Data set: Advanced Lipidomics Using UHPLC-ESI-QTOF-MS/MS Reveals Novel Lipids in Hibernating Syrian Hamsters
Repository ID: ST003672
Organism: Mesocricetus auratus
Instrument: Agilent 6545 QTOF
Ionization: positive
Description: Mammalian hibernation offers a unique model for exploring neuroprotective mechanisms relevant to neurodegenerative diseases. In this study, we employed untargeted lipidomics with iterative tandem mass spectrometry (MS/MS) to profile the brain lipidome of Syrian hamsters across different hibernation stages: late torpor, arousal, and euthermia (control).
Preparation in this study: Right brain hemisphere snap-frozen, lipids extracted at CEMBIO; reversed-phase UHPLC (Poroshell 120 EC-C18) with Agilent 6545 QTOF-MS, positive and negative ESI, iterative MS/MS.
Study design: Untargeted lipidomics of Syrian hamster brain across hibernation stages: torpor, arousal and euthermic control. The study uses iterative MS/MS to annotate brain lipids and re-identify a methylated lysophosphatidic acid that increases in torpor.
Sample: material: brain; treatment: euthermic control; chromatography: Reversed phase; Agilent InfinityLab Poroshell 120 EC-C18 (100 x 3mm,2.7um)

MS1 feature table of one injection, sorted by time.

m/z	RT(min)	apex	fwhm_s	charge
752.600	7.09	1.3e3	7	1
810.573	7.09	7.6e2	7	-
854.538	7.09	6.9e2	7	-
495.488	7.09	6.3e2	33	-
226.988	7.09	5.5e2	36	-
240.153	7.09	5.5e2	55	-
748.589	7.09	5.5e2	8	-
730.538	7.11	2.0e3	10	1
776.524	7.11	8.7e2	7	-
610.575	7.11	5.9e2	18	-
180.127	7.11	5.4e2	17	-
838.538	7.13	3.0e3	7	1
510.488	7.13	7.3e2	11	-
586.444	7.13	6.6e2	6	-
132.102	7.13	6.1e2	90	-
171.139	7.13	5.5e2	9	-
568.541	7.14	1.9e3	10	1
172.097	7.14	6.0e2	20	-
908.534	7.14	5.8e2	6	-
603.534	7.16	3.4e3	8	1
202.217	7.16	7.5e2	130	-
907.528	7.16	5.7e2	9	-
885.546	7.18	1.2e3	9	1
814.540	7.18	1.1e3	29	1
864.560	7.18	6.6e2	8	-
152.144	7.19	6.5e2	22	-
361.223	7.21	6.5e2	59	-
445.372	7.23	1.3e3	9	1
558.426	7.23	9.1e2	42	-
333.299	7.23	5.7e2	40	-
437.352	7.24	3.2e3	16	-
415.274	7.24	2.8e3	16	1
713.567	7.24	1.7e3	17	-
914.637	7.24	1.6e3	6	1
761.627	7.24	1.4e3	6	-
814.607	7.24	1.3e3	12	1
445.307	7.24	9.4e2	15	-
667.526	7.24	7.9e2	7	-
1029.520	7.24	7.2e2	6	1
852.619	7.24	6.8e2	8	1
559.430	7.24	6.7e2	32	-
1039.524	7.24	6.1e2	7	-
989.487	7.24	5.9e2	8	-
700.559	7.24	5.8e2	9	-
794.568	7.26	3.3e3	7	1
881.601	7.26	2.8e3	6	-
793.496	7.26	2.5e3	9	1
767.559	7.26	1.5e3	6	-
953.510	7.26	1.2e3	7	1
740.556	7.26	9.3e2	9	1
564.430	7.26	9.1e2	14	-
1095.535	7.26	8.0e2	7	-
583.324	7.26	7.3e2	5	-
947.501	7.26	5.6e2	6	-
832.584	7.28	4.5e3	7	-
651.534	7.28	3.1e3	9	1
1013.530	7.28	2.7e3	8	1
973.515	7.28	2.6e3	8	1
749.532	7.28	2.4e3	7	1
1119.474	7.28	2.2e3	9	1
744.555	7.28	2.1e3	12	1
823.549	7.28	1.1e3	7	-
841.577	7.28	9.3e2	6	1
716.552	7.28	9.1e2	16	-
776.576	7.28	8.9e2	12	-
765.526	7.28	8.4e2	7	-
925.517	7.28	8.3e2	6	-
834.587	7.28	7.8e2	6	-
875.500	7.28	7.7e2	21	1
371.358	7.28	7.6e2	7	-
400.345	7.28	7.0e2	30	-
1201.478	7.28	6.8e2	7	1
184.073	7.28	6.1e2	14	-
878.599	7.28	6.0e2	7	-
1035.512	7.28	5.4e2	5	-
803.570	7.29	3.2e3	8	1
396.308	7.29	2.3e3	22	-
658.524	7.29	1.3e3	6	-
620.467	7.29	9.5e2	6	-
372.320	7.29	7.4e2	7	-
846.533	7.29	6.9e2	6	-
263.081	7.29	6.8e2	11	-
718.537	7.29	6.5e2	9	-
981.443	7.29	6.4e2	7	-
1017.508	7.29	5.6e2	7	-
632.438	7.29	5.6e2	5	-
672.538	7.31	2.1e3	10	1
381.315	7.31	2.0e3	9	1
531.407	7.31	1.2e3	15	-
740.524	7.31	7.9e2	8	-
548.503	7.31	7.1e2	9	-
292.960	7.31	6.3e2	5	-
383.330	7.33	3.3e3	9	1
728.520	7.33	2.7e3	8	1
544.457	7.33	2.2e3	16	1
385.345	7.33	1.4e3	8	-
686.556	7.33	1.2e3	11	-
186.994	7.33	6.6e2	17	-
410.436	7.33	6.0e2	29	-
370.354	7.34	3.1e3	10	-
